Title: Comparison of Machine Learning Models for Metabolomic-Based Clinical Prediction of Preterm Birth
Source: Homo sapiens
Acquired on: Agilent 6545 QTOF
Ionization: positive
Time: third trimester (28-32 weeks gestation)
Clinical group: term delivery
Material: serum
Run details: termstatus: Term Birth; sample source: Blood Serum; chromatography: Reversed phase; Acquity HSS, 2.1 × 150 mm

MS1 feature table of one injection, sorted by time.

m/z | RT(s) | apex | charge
157.083 | 39 | 1.2e3 | -
91.014 | 45 | 4.9e3 | 1
73.532 | 45 | 3.4e3 | -
168.025 | 45 | 1.3e3 | -
82.014 | 45 | 8.8e2 | -
126.999 | 45 | 2.0e3 | 1
66.018 | 45 | 1.8e3 | -
68.982 | 45 | 1.6e3 | -
223.988 | 45 | 1.0e3 | -
224.126 | 45 | 8.7e2 | -
146.164 | 45 | 8.4e2 | -
130.086 | 46 | 5.1e3 | 1
309.164 | 46 | 3.2e3 | -
116.070 | 46 | 2.2e3 | -
133.097 | 46 | 1.9e3 | -
146.081 | 46 | 1.3e3 | -
156.077 | 46 | 1.8e3 | -
310.185 | 46 | 9.8e2 | -
169.094 | 47 | 2.1e3 | -
204.957 | 47 | 1.7e3 | -
331.146 | 47 | 9.3e2 | -
272.943 | 47 | 2.0e3 | -
170.092 | 47 | 1.4e3 | -
156.042 | 47 | 1.2e3 | -
189.160 | 48 | 5.9e3 | 1
259.063 | 48 | 8.8e2 | -
327.050 | 48 | 2.1e3 | -
235.056 | 48 | 1.4e3 | -
177.060 | 49 | 9.3e2 | -
213.075 | 49 | 8.5e2 | -
258.898 | 49 | 2.1e3 | -
122.924 | 49 | 9.2e2 | -
990.783 | 49 | 8.6e2 | -
446.886 | 49 | 6.9e3 | 1
378.899 | 49 | 6.2e3 | -
770.848 | 49 | 5.9e3 | 1
838.836 | 49 | 4.0e3 | 1
514.873 | 49 | 3.7e3 | -
310.911 | 49 | 3.7e3 | -
582.860 | 49 | 2.9e3 | -
650.847 | 49 | 2.8e3 | -
718.835 | 49 | 2.7e3 | -
174.938 | 49 | 2.6e3 | -
906.823 | 49 | 2.3e3 | -
786.822 | 49 | 2.3e3 | 1
854.809 | 49 | 1.7e3 | -
974.809 | 49 | 1.2e3 | -
462.859 | 49 | 9.1e2 | -
106.950 | 50 | 2.8e3 | -
448.177 | 50 | 1.4e3 | -
454.202 | 50 | 1.1e3 | -
760.819 | 50 | 1.2e3 | -
420.883 | 50 | 3.2e3 | -
488.870 | 50 | 2.4e3 | -
556.858 | 50 | 1.8e3 | -
624.844 | 50 | 1.6e3 | -
692.831 | 50 | 1.4e3 | -
436.857 | 50 | 1.1e3 | -
354.893 | 50 | 8.9e2 | -
232.896 | 51 | 5.3e3 | -
218.919 | 51 | 5.2e3 | -
352.896 | 51 | 2.9e3 | -
221.018 | 51 | 2.6e3 | -
234.893 | 51 | 2.0e3 | -
191.040 | 51 | 1.4e3 | -
368.870 | 51 | 1.2e3 | -
284.909 | 51 | 1.1e3 | -
605.180 | 51 | 9.1e2 | -
412.852 | 51 | 8.4e2 | -
416.065 | 51 | 3.5e3 | 1
410.854 | 51 | 1.3e3 | -
342.867 | 51 | 1.0e3 | -
364.052 | 51 | 4.2e3 | -
484.052 | 51 | 1.4e3 | -
206.893 | 52 | 2.1e3 | -
553.166 | 52 | 1.3e3 | -
208.890 | 52 | 1.2e3 | -
222.867 | 53 | 9.6e2 | -
200.068 | 53 | 1.5e3 | -
184.094 | 53 | 3.9e3 | -
219.026 | 54 | 5.1e3 | -
383.114 | 54 | 1.5e3 | -
90.091 | 55 | 6.2e3 | -
129.102 | 55 | 1.7e3 | -
193.155 | 55 | 1.3e3 | -
164.119 | 55 | 1.3e3 | -
390.707 | 55 | 8.7e2 | -
152.022 | 55 | 3.8e3 | -
156.042 | 55 | 3.1e3 | -
112.895 | 55 | 2.5e3 | -
98.919 | 55 | 1.4e3 | -
258.817 | 55 | 1.3e3 | -
94.065 | 55 | 1.3e3 | -
388.710 | 55 | 1.1e3 | -
82.944 | 55 | 9.4e2 | -
106.086 | 55 | 9.2e2 | -
96.922 | 55 | 4.3e3 | -
256.820 | 55 | 2.7e3 | -
254.823 | 55 | 2.0e3 | -
372.736 | 55 | 9.4e2 | -
270.796 | 55 | 9.1e2 | -
80.947 | 56 | 3.2e3 | -
198.862 | 56 | 1.6e3 | -
272.794 | 56 | 1.2e3 | -
314.778 | 56 | 1.0e3 | -
196.864 | 56 | 1.5e3 | -
182.057 | 56 | 1.0e3 | -
318.968 | 56 | 8.7e2 | -
74.096 | 56 | 1.5e3 | -
338.049 | 57 | 2.3e3 | -
139.087 | 57 | 9.9e2 | -
153.102 | 57 | 2.9e3 | -
271.214 | 57 | 1.3e3 | -
209.186 | 57 | 9.8e2 | -
158.117 | 58 | 3.8e3 | 1
251.195 | 58 | 3.8e3 | 1
277.212 | 58 | 2.4e3 | 1
154.084 | 58 | 2.2e3 | -
86.096 | 58 | 1.8e3 | -
143.118 | 58 | 1.7e3 | -
267.227 | 58 | 1.6e3 | -
99.092 | 58 | 8.8e2 | -
276.216 | 58 | 4.8e3 | -
116.107 | 58 | 3.5e3 | -
123.091 | 58 | 1.8e3 | -
156.099 | 58 | 1.4e3 | -
184.107 | 58 | 1.4e3 | -
302.122 | 58 | 1.4e3 | -
102.127 | 58 | 1.1e3 | -
158.153 | 58 | 1.7e3 | -
241.154 | 59 | 3.2e3 | -
180.101 | 59 | 2.2e3 | 1
174.121 | 59 | 1.2e3 | -
60.055 | 59 | 1.1e3 | -
176.127 | 59 | 2.3e3 | -
169.058 | 59 | 1.4e3 | -
204.054 | 59 | 1.4e3 | -
203.143 | 59 | 1.4e3 | -
178.086 | 59 | 1.3e3 | -
147.076 | 59 | 3.8e3 | -
215.139 | 59 | 1.1e3 | -
242.100 | 59 | 1.0e3 | -
208.094 | 59 | 9.2e2 | -
282.095 | 59 | 8.6e2 | -
120.065 | 60 | 2.0e3 | -
141.067 | 60 | 1.6e3 | -
170.092 | 60 | 1.3e3 | -
102.091 | 60 | 1.2e3 | -
320.157 | 60 | 8.9e2 | -
213.123 | 60 | 2.1e3 | -
214.129 | 60 | 9.8e2 | -
119.089 | 61 | 5.1e3 | 1
178.107 | 61 | 4.8e3 | 1
182.081 | 61 | 3.5e3 | -
240.083 | 61 | 1.9e3 | -
226.117 | 61 | 1.1e3 | -
214.070 | 61 | 3.9e3 | -
208.069 | 61 | 1.5e3 | -
110.071 | 61 | 1.0e3 | -
174.013 | 61 | 8.6e2 | -
212.090 | 61 | 8.5e2 | -
280.138 | 62 | 4.7e3 | 1
127.073 | 62 | 1.1e3 | -
133.031 | 62 | 9.4e2 | -
142.047 | 62 | 9.3e2 | -
152.069 | 62 | 9.1e2 | -
169.035 | 62 | 3.7e3 | -
188.128 | 62 | 3.3e3 | -
205.047 | 62 | 2.7e3 | -
146.092 | 62 | 2.3e3 | -
160.097 | 62 | 2.0e3 | -
137.046 | 62 | 1.6e3 | -
128.070 | 62 | 1.6e3 | -
172.096 | 62 | 1.4e3 | -
174.114 | 62 | 1.2e3 | -
231.044 | 62 | 8.9e2 | -
192.123 | 62 | 8.8e2 | -
311.195 | 62 | 8.4e2 | -
186.112 | 62 | 2.7e3 | -
190.107 | 62 | 2.5e3 | -
217.118 | 62 | 2.3e3 | -
156.063 | 62 | 1.9e3 | -
202.107 | 62 | 1.9e3 | -
173.042 | 62 | 1.5e3 | -
299.195 | 62 | 1.4e3 | -
219.083 | 62 | 1.4e3 | -
291.104 | 62 | 1.1e3 | -
223.082 | 62 | 1.0e3 | -
210.111 | 62 | 8.9e2 | -
199.109 | 63 | 7.1e3 | 1
150.058 | 63 | 3.9e3 | -
192.086 | 63 | 2.4e3 | 1
262.127 | 63 | 2.0e3 | -
231.083 | 63 | 2.0e3 | 1
204.123 | 63 | 1.9e3 | -
159.028 | 63 | 1.7e3 | -
198.074 | 63 | 1.6e3 | -
232.117 | 63 | 1.5e3 | -
133.079 | 63 | 1.3e3 | -
187.108 | 63 | 8.6e2 | -
217.068 | 63 | 2.7e3 | -
188.091 | 63 | 1.8e3 | -
216.097 | 63 | 1.4e3 | -
127.047 | 63 | 1.3e3 | -
170.079 | 63 | 9.0e2 | -
129.065 | 63 | 1.2e3 | -
249.036 | 63 | 9.4e2 | -
220.117 | 64 | 4.3e3 | 1
324.127 | 64 | 3.4e3 | 1
187.058 | 64 | 3.1e3 | -
289.088 | 64 | 1.6e3 | -
219.103 | 64 | 1.1e3 | -
249.106 | 65 | 9.2e2 | -
260.112 | 65 | 2.4e3 | 1
200.089 | 65 | 1.4e3 | -
70.064 | 66 | 1.2e3 | -
184.058 | 66 | 1.1e3 | -
228.084 | 66 | 9.9e2 | -
175.048 | 67 | 8.9e2 | -
100.075 | 68 | 1.1e3 | -
153.065 | 68 | 1.7e3 | -
261.022 | 68 | 1.9e3 | -
259.024 | 69 | 7.0e3 | 1
223.048 | 69 | 1.2e3 | -
229.067 | 70 | 4.8e3 | -
131.929 | 70 | 1.7e3 | -
156.036 | 70 | 1.6e3 | -
182.950 | 70 | 1.3e3 | -
89.071 | 70 | 1.2e3 | -
209.060 | 70 | 1.9e3 | -
238.013 | 70 | 1.6e3 | -
172.956 | 70 | 9.0e2 | -
112.530 | 70 | 2.7e3 | -
164.920 | 70 | 9.1e2 | -
147.030 | 70 | 9.1e2 | -
103.022 | 71 | 2.5e3 | -
81.009 | 71 | 1.2e3 | -
66.004 | 72 | 2.0e3 | -
188.000 | 72 | 1.3e3 | -
193.997 | 72 | 9.4e2 | -
131.001 | 72 | 2.3e3 | -
158.043 | 72 | 1.3e3 | -
89.507 | 72 | 2.6e3 | -
126.054 | 72 | 1.8e3 | -
137.019 | 73 | 1.2e3 | -
94.504 | 73 | 1.1e3 | -
68.993 | 73 | 2.1e3 | -
191.052 | 73 | 6.1e3 | -
113.963 | 73 | 3.9e3 | -
141.958 | 73 | 3.6e3 | -
269.053 | 73 | 3.2e3 | 1
192.979 | 73 | 2.7e3 | -
86.517 | 73 | 1.9e3 | -
158.962 | 73 | 1.4e3 | -
132.003 | 73 | 1.4e3 | -
112.990 | 73 | 1.3e3 | -
136.047 | 73 | 1.1e3 | -
157.083 | 73 | 9.3e2 | -
114.024 | 73 | 9.2e2 | -
140.068 | 74 | 5.1e3 | -
154.084 | 74 | 2.3e3 | -
72.937 | 74 | 2.0e3 | -
270.107 | 74 | 1.3e3 | -
324.127 | 74 | 5.3e3 | 1
229.118 | 74 | 2.3e3 | -
156.063 | 74 | 1.6e3 | -
196.041 | 74 | 1.0e3 | -
205.046 | 74 | 1.0e3 | -
135.003 | 75 | 4.7e3 | -
231.083 | 75 | 4.7e3 | 1
219.083 | 75 | 2.4e3 | -
221.032 | 75 | 2.0e3 | -
299.028 | 75 | 1.5e3 | -
240.083 | 75 | 1.2e3 | -
199.111 | 75 | 4.4e3 | -
302.120 | 75 | 4.3e3 | -
152.031 | 75 | 2.0e3 | -
205.067 | 75 | 1.9e3 | -
174.993 | 75 | 1.7e3 | -
284.169 | 75 | 1.4e3 | -
176.127 | 75 | 1.4e3 | -
143.032 | 75 | 1.3e3 | -
217.126 | 75 | 1.3e3 | -
231.046 | 75 | 1.3e3 | -
146.117 | 75 | 1.2e3 | -
206.102 | 75 | 1.1e3 | -
267.227 | 75 | 1.1e3 | -
208.065 | 75 | 1.0e3 | -
153.102 | 75 | 1.0e3 | -
132.065 | 75 | 1.0e3 | -
102.091 | 75 | 9.7e2 | -
285.179 | 75 | 9.1e2 | -
198.073 | 75 | 6.4e3 | 1
299.195 | 75 | 4.6e3 | 1
144.102 | 75 | 4.4e3 | -
216.097 | 75 | 3.8e3 | -
116.106 | 75 | 3.5e3 | -
146.091 | 75 | 3.4e3 | -
176.091 | 75 | 3.1e3 | -
204.063 | 75 | 2.6e3 | -
144.112 | 75 | 2.4e3 | -
216.122 | 75 | 2.3e3 | -
152.069 | 75 | 2.3e3 | -
102.127 | 75 | 2.3e3 | -
230.063 | 75 | 1.9e3 | -
138.090 | 75 | 1.9e3 | -
297.179 | 75 | 1.9e3 | -
234.097 | 75 | 1.8e3 | -
254.123 | 75 | 1.8e3 | -
208.153 | 75 | 1.6e3 | -
102.055 | 75 | 1.6e3 | -
174.151 | 75 | 1.5e3 | -
219.099 | 75 | 1.4e3 | -
293.169 | 75 | 1.4e3 | -
184.107 | 75 | 1.3e3 | -
250.127 | 75 | 1.3e3 | -
246.097 | 75 | 1.3e3 | -
305.082 | 75 | 1.2e3 | -
339.138 | 75 | 1.2e3 | -
247.129 | 75 | 1.1e3 | -
84.044 | 75 | 1.1e3 | -
201.122 | 75 | 1.1e3 | -
56.049 | 75 | 1.0e3 | -
178.086 | 75 | 9.7e2 | -
267.057 | 75 | 9.2e2 | -
227.102 | 75 | 8.6e2 | -
95.049 | 76 | 6.5e3 | -
158.153 | 76 | 6.3e3 | 1
344.132 | 76 | 5.6e3 | 1
213.122 | 76 | 4.7e3 | -
166.085 | 76 | 4.2e3 | 1
180.101 | 76 | 4.1e3 | -
104.052 | 76 | 4.1e3 | -
318.118 | 76 | 4.1e3 | 1
153.040 | 76 | 4.0e3 | -
232.117 | 76 | 3.8e3 | 1
241.154 | 76 | 3.4e3 | 1
158.117 | 76 | 3.2e3 | -
388.228 | 76 | 2.8e3 | 1
259.128 | 76 | 2.4e3 | -
194.618 | 76 | 2.3e3 | 2
156.101 | 76 | 2.2e3 | -
312.110 | 76 | 2.2e3 | -
128.070 | 76 | 2.1e3 | -
230.138 | 76 | 1.9e3 | -
287.650 | 76 | 1.8e3 | 2
198.112 | 76 | 1.7e3 | -
308.132 | 76 | 1.7e3 | -
326.122 | 76 | 1.6e3 | -
260.159 | 76 | 1.5e3 | -
187.108 | 76 | 1.5e3 | -
203.138 | 76 | 1.3e3 | -
234.132 | 76 | 1.0e3 | -
157.097 | 76 | 9.6e2 | -
172.133 | 76 | 9.6e2 | -
196.097 | 76 | 9.6e2 | -
126.065 | 76 | 9.4e2 | -
162.076 | 76 | 9.3e2 | -
574.291 | 76 | 9.2e2 | -
103.054 | 76 | 9.1e2 | -
170.079 | 76 | 8.7e2 | -
124.076 | 76 | 5.3e3 | -
174.120 | 76 | 5.2e3 | -
160.107 | 76 | 4.2e3 | -
260.111 | 76 | 3.3e3 | -
186.113 | 76 | 3.2e3 | -
188.091 | 76 | 3.2e3 | -
204.123 | 76 | 2.4e3 | -
110.059 | 76 | 2.2e3 | -
242.100 | 76 | 2.2e3 | -
190.053 | 76 | 2.1e3 | -
172.096 | 76 | 1.7e3 | -
228.122 | 76 | 1.7e3 | -
248.112 | 76 | 1.7e3 | -
158.091 | 76 | 1.6e3 | -
100.075 | 76 | 1.4e3 | -
227.138 | 76 | 1.3e3 | -
114.054 | 76 | 1.3e3 | -
323.194 | 76 | 1.3e3 | -
96.044 | 76 | 1.2e3 | -
318.079 | 76 | 1.1e3 | -
170.091 | 76 | 1.1e3 | -
139.075 | 76 | 9.9e2 | -
275.121 | 76 | 9.3e2 | -
212.089 | 76 | 9.3e2 | -
200.102 | 76 | 8.8e2 | -
143.117 | 76 | 8.6e2 | -
211.068 | 76 | 8.5e2 | -
246.137 | 76 | 8.4e2 | -
187.057 | 76 | 7.1e3 | -
175.109 | 76 | 2.9e3 | -
244.125 | 76 | 2.3e3 | -
269.086 | 76 | 2.3e3 | 1
305.119 | 76 | 2.2e3 | -
89.070 | 76 | 2.0e3 | -
247.078 | 76 | 1.5e3 | -
337.145 | 76 | 1.5e3 | -
214.108 | 76 | 1.4e3 | -
191.020 | 76 | 1.4e3 | -
281.184 | 76 | 1.3e3 | -
